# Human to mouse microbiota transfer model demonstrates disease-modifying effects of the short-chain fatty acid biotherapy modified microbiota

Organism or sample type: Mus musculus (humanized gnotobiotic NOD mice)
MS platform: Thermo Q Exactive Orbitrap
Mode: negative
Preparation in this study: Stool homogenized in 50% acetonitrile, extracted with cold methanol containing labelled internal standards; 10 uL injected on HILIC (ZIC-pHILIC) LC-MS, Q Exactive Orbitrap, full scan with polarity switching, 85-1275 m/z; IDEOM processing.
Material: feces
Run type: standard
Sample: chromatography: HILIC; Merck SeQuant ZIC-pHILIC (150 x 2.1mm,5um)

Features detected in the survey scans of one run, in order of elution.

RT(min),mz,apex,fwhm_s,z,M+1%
5.05,170.0820,8.7e4,45,-,-
5.05,205.9947,3.9e4,7,-,-
5.05,133.0657,3.6e4,24,-,-
5.05,297.2431,3.6e4,11,-,-
5.05,92.0652,3.4e4,9,-,-
5.05,249.1494,3.3e4,14,-,-
5.06,237.0618,1.5e5,8,-,-
5.06,120.0566,1.5e5,6,-,-
5.06,174.9857,1.3e5,10,-,-
5.06,220.0614,1.1e5,31,-,-
5.06,131.0358,1.1e5,4,-,-
5.06,290.0666,1.0e5,25,-,-
5.06,163.0623,9.9e4,7,-,-
5.06,195.0297,9.8e4,25,-,-
5.06,121.0518,8.6e4,3,-,-
5.06,136.0516,8.6e4,7,-,-
5.06,123.0563,7.3e4,13,-,-
5.06,313.0352,5.8e4,9,-,-
5.06,532.2579,5.2e4,15,-,-
5.06,297.1341,4.5e4,18,-,-
5.06,121.0406,4.2e4,13,-,-
5.06,213.0556,4.0e4,20,-,-
5.06,213.0769,3.6e4,8,-,-
5.06,222.0075,3.6e4,7,-,-
5.06,215.1289,3.5e4,7,-,-
5.06,155.0351,3.3e4,8,-,-
5.06,183.0664,3.1e4,10,-,-
5.06,101.0242,3.0e4,26,-,-
5.06,158.9441,3.0e4,104,-,-
5.06,269.2117,3.0e4,46,-,-
5.08,159.0664,1.3e5,6,-,-
5.08,199.0610,1.2e5,8,-,-
5.08,277.0318,1.1e5,6,-,-
5.08,159.1023,1.0e5,8,-,-
5.08,175.0970,1.0e5,4,-,-
5.08,232.0646,9.0e4,5,-,-
5.08,155.0713,8.9e4,8,-,-
5.08,169.0871,8.6e4,8,-,-
5.08,259.1184,8.1e4,5,-,-
5.08,318.0980,7.7e4,18,-,-
5.08,201.1130,6.4e4,8,-,-
5.08,110.0246,5.6e4,10,-,-
5.08,187.0610,5.6e4,18,-,-
5.08,241.1442,5.6e4,5,-,-
5.08,215.0923,5.0e4,5,-,-
5.08,301.1655,5.0e4,6,-,-
5.08,372.8772,4.8e4,8,-,-
5.08,283.1183,4.6e4,8,-,-
5.08,203.0922,4.3e4,9,-,-
5.08,139.0764,4.2e4,10,-,-
5.08,144.0665,3.9e4,17,-,-
5.08,534.2554,3.5e4,22,-,-
5.08,224.0930,3.2e4,16,-,-
5.08,167.0711,3.2e4,13,-,-
5.08,225.1503,3.1e4,9,-,-
5.08,386.2368,3.0e4,10,-,-
5.09,261.1350,1.4e5,5,-,-
5.09,131.0712,1.3e5,15,-,-
5.09,129.0556,1.3e5,8,-,-
5.09,370.2343,8.8e4,5,-,-
5.09,243.1597,8.7e4,4,-,-
5.09,317.0790,8.6e4,5,-,-
5.09,200.1289,7.8e4,4,-,-
5.09,274.0752,7.0e4,7,-,-
5.09,233.1029,6.1e4,8,-,-
5.09,226.1083,5.7e4,15,-,-
5.09,140.0715,5.6e4,10,-,-
5.09,645.2075,4.5e4,5,-,-
5.09,107.9340,4.3e4,38,-,-
5.09,243.1236,4.0e4,8,-,-
5.09,350.0875,3.1e4,16,-,-
5.11,697.1997,9.6e4,6,1,67
5.11,105.0555,4.7e4,6,-,-
5.11,406.0958,3.9e4,9,-,-
5.13,378.0459,1.4e5,33,-,-
5.13,112.9979,4.7e4,13,-,-
5.13,203.0824,3.4e4,11,-,-
5.13,112.9770,3.2e4,9,-,-
5.13,164.0717,3.0e4,17,-,-
5.16,164.8908,1.4e5,21,-,-
5.16,213.9637,6.6e4,16,-,-
5.17,182.0094,5.2e4,19,-,-
5.17,122.8981,4.3e4,18,-,-
5.19,93.0344,1.4e5,17,-,-
5.19,226.8911,7.6e4,21,-,-
5.19,258.9089,3.7e4,10,-,-
5.22,426.8585,3.4e4,17,-,-
5.22,534.8142,3.1e4,11,-,-
5.25,144.0452,9.2e4,17,-,-
5.25,190.0509,4.4e4,31,-,-
5.27,410.8247,4.7e4,36,-,-
5.27,311.8920,4.6e4,34,-,-
5.29,173.0818,1.0e5,22,-,-
5.32,87.0450,6.8e4,286,-,-
5.32,606.7815,5.1e4,76,-,-
5.32,243.0657,3.5e4,21,-,-
5.32,171.0118,3.5e4,24,-,-
5.33,138.0320,1.0e5,30,-,-
5.33,516.7917,4.1e4,106,-,-
5.35,246.0851,1.4e5,27,-,-
5.35,434.8422,8.6e4,33,1,46
5.35,248.9728,4.0e4,39,-,-
5.35,120.0453,4.0e4,46,-,-
5.35,417.8545,3.9e4,13,-,-
5.35,280.1059,3.4e4,18,-,-
5.35,312.8758,3.1e4,15,-,-
5.36,145.9704,1.1e5,81,-,-
5.36,146.0246,8.2e4,27,-,-
5.36,372.2211,7.7e4,33,-,-
5.36,432.8148,4.7e4,104,-,-
5.36,451.3609,3.2e4,9,-,-
5.36,269.0450,3.1e4,23,-,-
5.36,392.8543,3.0e4,40,-,-
5.38,136.0515,6.0e4,6,-,-
5.38,734.7310,4.0e4,32,-,-
5.38,122.0365,3.6e4,21,-,-
5.38,742.4981,3.5e4,11,-,-
5.38,121.0405,3.0e4,9,-,-
5.40,262.9070,1.1e5,45,-,-
5.40,167.0703,3.9e4,15,-,-
5.40,450.8167,3.8e4,22,-,-
5.40,201.0223,3.6e4,26,-,-
5.40,505.9900,3.1e4,27,-,-
5.41,253.0503,4.5e4,24,-,-
5.41,611.9541,4.3e4,30,-,-
5.41,495.3218,3.4e4,13,-,-
5.41,294.8860,3.3e4,12,-,-
5.43,594.1903,9.1e4,41,-,-
5.43,364.8735,6.2e4,39,-,-
5.43,458.8285,5.0e4,64,-,-
5.43,336.8984,4.7e4,34,-,-
5.43,170.1015,4.1e4,42,-,-
5.43,170.0428,3.2e4,24,-,-
5.43,140.9337,3.0e4,19,-,-
5.44,291.8949,8.1e4,54,-,-
5.44,344.8531,4.0e4,43,-,-
5.44,329.8826,3.8e4,17,-,-
5.44,556.7869,3.8e4,13,-,-
5.44,206.9111,3.6e4,39,-,-
5.44,101.0243,3.0e4,5,-,-
5.46,419.8720,5.5e4,14,-,-
5.46,368.8690,4.6e4,22,-,-
5.46,238.9128,4.6e4,31,-,-
5.46,466.8501,3.1e4,8,-,-
5.46,652.7865,3.1e4,34,-,-
5.47,456.8328,1.3e5,206,-,-
5.47,217.0978,8.1e4,22,-,-
5.47,150.0017,4.7e4,24,-,-
5.47,107.0363,3.8e4,5,-,-
5.47,532.2567,3.4e4,40,-,-
5.47,366.8432,3.2e4,24,-,-
5.49,124.0161,3.7e4,22,-,-
5.49,118.9515,3.7e4,40,-,-
5.49,402.8714,3.5e4,44,-,-
5.49,485.8464,3.4e4,46,-,-
5.49,742.4977,3.3e4,21,-,-
5.50,125.0242,3.8e4,37,-,-
5.50,246.9419,3.6e4,73,-,-
5.50,253.9554,3.6e4,24,-,-
5.50,372.8774,3.4e4,7,-,-
5.52,203.0543,6.3e4,28,-,-
5.52,315.0143,5.9e4,76,-,-
5.52,145.9834,5.7e4,81,-,-
5.52,523.9383,3.1e4,20,-,-
5.54,379.8808,7.0e4,124,-,-
5.54,408.8540,6.7e4,57,-,-
5.55,152.0717,5.5e4,22,-,-
5.55,395.8538,3.7e4,40,-,-
5.55,169.9286,3.7e4,42,-,-
5.57,206.0821,5.1e4,31,-,-
5.57,595.1933,4.0e4,23,-,-
5.58,255.9549,8.2e4,24,-,-
5.58,348.0355,7.6e4,22,-,-
5.58,397.8591,6.3e4,9,-,-
5.58,116.0174,5.5e4,33,-,-
5.60,418.8419,5.0e4,37,-,-
5.60,258.9087,4.0e4,7,-,-
5.60,326.8511,3.6e4,13,-,-
5.60,393.9562,3.5e4,12,-,-
5.60,285.0280,3.3e4,10,-,-
5.62,534.2551,3.7e4,9,-,-
5.63,91.0147,7.9e4,18,-,-
5.63,91.0298,5.4e4,14,-,-
5.63,282.9105,5.0e4,44,-,-
5.66,133.0659,3.2e4,17,-,-
5.66,371.8710,3.2e4,13,-,-
5.68,91.0315,1.2e5,5,-,-
5.68,91.0113,6.9e4,24,-,-
5.69,91.0271,8.1e4,14,-,-
5.69,91.0126,7.9e4,10,-,-
5.69,93.0261,6.4e4,19,-,-
5.69,134.9731,4.8e4,63,-,-
5.69,237.1107,3.8e4,17,-,-
5.71,217.0503,1.1e5,22,-,-
5.71,183.0406,4.2e4,32,-,-
5.71,272.0182,3.1e4,48,-,-
5.72,269.2483,3.0e4,71,-,-
5.74,131.0353,3.2e4,24,-,-
5.74,111.0199,3.1e4,15,-,-
5.76,93.0011,1.5e5,21,-,-
5.76,348.8825,5.5e4,45,-,-
5.76,495.3231,3.5e4,11,-,-
5.77,101.0535,6.5e4,7,-,-
5.77,368.8691,3.8e4,10,-,-
5.79,538.7792,3.1e4,7,-,-
5.80,101.0733,6.2e4,5,-,-
5.80,718.7582,4.6e4,84,-,-
5.80,258.9087,3.1e4,11,-,-
5.82,95.9800,1.1e5,150,-,-
5.82,91.0322,9.1e4,11,-,-
5.82,113.0238,6.8e4,7,-,-
5.82,101.0474,5.8e4,7,-,-
5.82,113.0185,4.9e4,14,-,-
5.85,101.0675,9.8e4,19,-,-
5.87,536.2922,4.0e4,24,-,-
5.88,360.8875,6.0e4,15,-,-
5.88,534.2554,3.8e4,8,-,-
5.90,395.8544,5.1e4,8,-,-
5.90,277.1807,3.5e4,63,-,-
5.90,466.8498,3.0e4,7,-,-
5.91,167.0100,5.0e4,6,-,-
5.91,96.9881,3.4e4,35,-,-
5.93,109.0406,1.6e5,5,-,-
5.93,107.0361,1.4e5,4,-,-
5.93,240.0004,9.8e4,21,-,-
5.93,132.0565,9.6e4,6,-,-
5.93,101.0487,8.4e4,6,-,-
5.93,145.0512,8.2e4,5,-,-
5.93,136.0513,7.2e4,8,-,-
5.93,162.0544,6.9e4,8,-,-
5.93,179.0572,6.7e4,28,-,-
5.93,103.0648,6.6e4,11,-,-
5.93,163.0623,6.2e4,5,-,-
5.93,134.0359,5.6e4,7,-,-
5.93,295.9066,4.7e4,62,-,-
5.93,435.8460,4.4e4,23,-,-
5.93,133.0517,4.0e4,10,-,-
5.93,97.0406,3.9e4,22,-,-
5.93,120.0565,3.9e4,5,-,-
5.93,121.0519,3.4e4,6,-,-
5.93,187.0609,3.2e4,24,-,-
5.94,113.0212,1.2e5,8,-,-
5.94,101.0537,9.2e4,21,-,-
5.94,101.0663,5.7e4,22,-,-
5.94,320.8964,4.5e4,35,-,-
5.94,141.0193,3.9e4,47,-,-
5.94,261.1495,3.3e4,56,-,-
5.94,289.8905,3.3e4,14,-,-
5.96,113.0469,1.4e5,10,-,-
5.96,397.8590,4.6e4,21,-,-
5.97,553.2820,4.6e4,30,-,-
5.97,734.7318,3.8e4,54,-,-
5.97,402.8713,3.7e4,8,-,-
5.97,282.2517,3.1e4,12,-,-
5.99,189.9425,5.8e4,8,-,-
5.99,162.0968,5.4e4,8,-,-
5.99,183.0299,5.2e4,24,-,-
5.99,247.9371,3.0e4,9,-,-
5.99,590.8149,3.0e4,7,-,-
6.01,136.0766,1.4e5,151,-,-
6.01,110.9579,1.3e5,19,-,-
6.01,309.1721,5.0e4,41,-,-
6.01,552.2877,4.1e4,22,-,-
6.01,312.8761,3.3e4,43,-,-
6.01,178.8152,3.0e4,28,-,-
6.02,192.0663,4.0e4,37,-,-
6.02,146.0467,3.9e4,29,-,-
6.04,451.2954,3.5e4,40,-,-
6.05,91.0399,3.5e4,25,-,-
6.07,162.1024,8.4e4,6,-,-
6.07,162.0598,5.1e4,10,-,-
6.07,204.1239,4.6e4,26,-,-
6.07,164.0850,3.6e4,42,-,-
6.08,113.0277,1.5e5,16,-,-
6.08,187.0610,3.4e4,34,-,-
6.10,100.9460,1.5e5,25,-,-
6.10,132.0565,7.0e4,5,-,-
6.10,145.0510,6.3e4,6,-,-
6.10,366.8433,3.9e4,62,-,-
6.10,101.0498,3.5e4,11,-,-
6.12,640.7764,3.3e4,44,-,-
6.13,238.9128,3.4e4,20,-,-
6.13,556.7921,3.1e4,30,-,-
6.15,113.0290,1.2e5,11,-,-
6.15,551.2844,9.8e4,21,-,-
6.15,138.9874,3.6e4,47,-,-
6.15,237.1110,3.5e4,26,-,-
6.16,162.0643,1.2e5,36,-,-
6.16,405.8466,3.4e4,12,-,-
6.18,162.0923,9.7e4,20,-,-
6.18,311.8920,4.4e4,7,-,-
6.18,389.8760,3.3e4,8,-,-
6.19,466.8510,3.8e4,29,-,-
6.19,395.8542,3.7e4,36,-,-
6.21,162.0563,1.1e5,8,-,-
6.21,162.0969,8.0e4,6,-,-
6.24,505.9901,3.2e4,44,-,-
6.26,512.8316,3.3e4,19,-,-
6.27,145.0515,1.2e5,8,-,-
6.27,131.0359,7.8e4,7,-,-
6.27,120.0565,7.6e4,7,-,-
6.27,118.0408,6.5e4,7,-,-
6.27,130.0409,6.4e4,8,-,-
6.27,121.0518,6.2e4,7,-,-
6.27,133.0518,5.9e4,7,-,-
6.27,150.0673,5.5e4,7,-,-
6.27,148.0517,5.1e4,9,-,-
6.27,134.0358,4.5e4,7,-,-
6.27,186.0782,4.1e4,6,-,-
6.27,162.1005,3.8e4,10,-,-
6.27,189.0769,3.2e4,7,-,-
6.27,237.0910,3.0e4,19,-,-
6.27,557.2928,3.0e4,30,-,-
6.29,162.0599,5.6e4,3,-,-
6.30,107.0361,1.4e5,6,-,-
6.30,163.0623,7.9e4,6,-,-
6.30,91.0300,7.5e4,10,-,-
6.30,123.0561,6.1e4,6,-,-
6.30,110.0358,5.1e4,9,-,-
6.30,124.0515,5.1e4,13,-,-
6.30,147.0670,5.1e4,6,-,-
6.30,105.0457,4.7e4,9,-,-
6.30,175.0619,4.4e4,11,-,-
6.30,97.0405,3.8e4,12,-,-
6.30,138.0672,3.3e4,6,-,-
6.30,456.8604,3.1e4,46,-,-
6.35,162.0925,7.3e4,16,-,-
6.35,162.0968,3.6e4,11,-,-
6.37,135.9708,9.3e4,22,-,-
6.43,121.0200,6.6e4,7,-,-
6.43,295.1815,3.3e4,59,-,-
6.45,162.1041,5.3e4,10,-,-
6.45,426.8588,4.1e4,69,-,-
6.45,590.8129,3.3e4,28,-,-
6.46,162.0564,5.8e4,13,-,-
6.48,121.0371,7.1e4,13,-,-
6.49,272.0183,3.8e4,36,-,-
6.49,495.3234,3.1e4,31,-,-
6.51,679.5013,8.6e4,42,-,-
6.51,116.0174,4.3e4,12,-,-
6.51,373.8845,3.0e4,11,-,-
6.54,101.0705,8.1e4,8,-,-
6.54,295.0972,6.5e4,11,-,-
6.54,162.1016,5.5e4,7,-,-
6.54,101.0478,3.4e4,13,-,-
6.54,249.1494,3.3e4,33,-,-
6.54,162.0599,3.2e4,6,-,-
6.56,183.0298,5.0e4,10,-,-
6.56,255.9550,4.7e4,8,-,-
6.56,101.0529,4.6e4,8,-,-
6.56,397.8596,4.3e4,15,-,-
6.59,532.2571,3.3e4,72,-,-
6.60,152.9972,8.8e4,9,-,-
6.60,761.4753,6.6e4,52,-,-
6.62,453.3341,1.2e5,64,-,-
6.62,143.0712,1.1e5,9,-,-
6.62,101.0500,9.2e4,7,-,-
6.62,108.9961,6.3e4,17,-,-
6.62,699.4776,4.3e4,37,-,-
6.62,154.9942,3.8e4,11,-,-
6.62,132.9292,3.6e4,25,-,-
6.63,288.1562,1.0e5,68,-,-
6.63,159.1024,5.5e4,10,-,-
6.63,127.0147,3.9e4,39,-,-
6.63,279.2328,3.5e4,24,-,-
6.63,186.0777,3.4e4,17,-,-
6.63,185.9710,3.0e4,38,-,-
6.65,535.2873,1.5e5,67,-,-
6.65,132.0565,1.5e5,9,-,-
6.65,594.1908,1.4e5,15,-,-
6.65,473.3100,1.1e5,61,1,45
6.65,208.0976,1.0e5,14,-,-
6.65,159.0664,6.6e4,15,-,-
6.65,714.4754,6.1e4,18,-,-
6.65,226.1083,5.9e4,28,-,-
6.65,233.1028,4.8e4,16,-,-
6.65,150.0673,4.0e4,9,-,-
6.65,246.9421,3.4e4,20,-,-
6.65,185.0457,3.1e4,5,-,-
6.66,130.9310,9.3e4,24,-,-
6.66,715.4705,6.3e4,19,-,-
6.66,537.2871,6.0e4,61,-,-
6.66,534.2552,5.1e4,8,-,-
6.66,495.2915,5.1e4,56,-,-
6.66,260.9288,5.0e4,8,-,-
6.66,227.0924,4.3e4,17,-,-
6.66,368.8698,4.2e4,4,-,-
6.66,140.0716,4.1e4,38,-,-
6.66,386.2371,4.1e4,78,-,-
6.66,215.0348,3.5e4,23,-,-
6.66,144.1108,3.1e4,8,-,-
6.68,762.4778,5.0e4,11,-,-
6.68,124.0013,4.8e4,10,-,-
6.68,172.0402,4.7e4,7,-,-
6.68,402.8714,4.6e4,13,-,-
6.68,326.8512,4.1e4,20,-,-
6.68,85.0293,4.0e4,10,-,-
6.68,372.8777,3.7e4,34,-,-
6.68,261.1368,3.7e4,41,-,-
6.68,257.2389,3.6e4,28,-,-
